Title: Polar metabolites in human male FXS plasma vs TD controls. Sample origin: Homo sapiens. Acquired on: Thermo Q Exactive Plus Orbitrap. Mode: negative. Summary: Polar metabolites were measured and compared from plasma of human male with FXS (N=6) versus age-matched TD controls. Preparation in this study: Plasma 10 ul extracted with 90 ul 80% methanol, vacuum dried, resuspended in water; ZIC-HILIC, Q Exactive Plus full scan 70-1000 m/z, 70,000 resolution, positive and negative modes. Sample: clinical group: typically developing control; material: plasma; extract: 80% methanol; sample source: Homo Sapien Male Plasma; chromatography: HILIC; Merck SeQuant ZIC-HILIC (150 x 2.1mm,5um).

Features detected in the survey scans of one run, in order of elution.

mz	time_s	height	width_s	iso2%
104.024	9	1.2e5	12	-
93.044	9	9.0e4	10	-
105.018	17	7.0e4	19	-
160.070	17	6.9e4	10	-
168.049	19	6.8e4	90	-
100.998	22	9.8e4	6	-
141.029	22	6.8e4	12	-
73.016	22	6.6e4	6	-
89.013	24	2.5e5	9	-
174.066	24	2.3e5	6	-
169.051	24	1.8e5	7	-
147.030	24	1.6e5	42	-
201.089	24	1.3e5	6	-
170.046	24	1.3e5	7	-
158.054	24	1.0e5	20	-
121.059	24	9.9e4	9	-
119.043	24	9.6e4	6	-
165.041	24	9.3e4	20	-
190.061	24	9.2e4	16	-
218.068	24	9.1e4	7	-
162.041	24	9.0e4	13	-
149.071	24	9.0e4	25	-
122.054	24	8.9e4	7	-
187.073	24	8.8e4	7	-
146.046	24	8.7e4	6	-
187.081	24	8.2e4	7	-
149.082	24	8.0e4	6	-
174.041	24	7.4e4	6	-
160.070	24	7.2e4	7	-
126.030	24	7.1e4	6	-
215.093	24	6.8e4	14	-
187.098	24	6.4e4	6	-
187.006	24	6.4e4	17	-
134.972	30	8.7e4	19	-
98.035	31	1.5e5	16	-
106.036	31	7.1e4	7	-
94.040	32	1.2e5	6	-
137.071	32	7.6e4	27	-
162.041	38	7.5e4	17	-
154.061	38	6.9e4	10	-
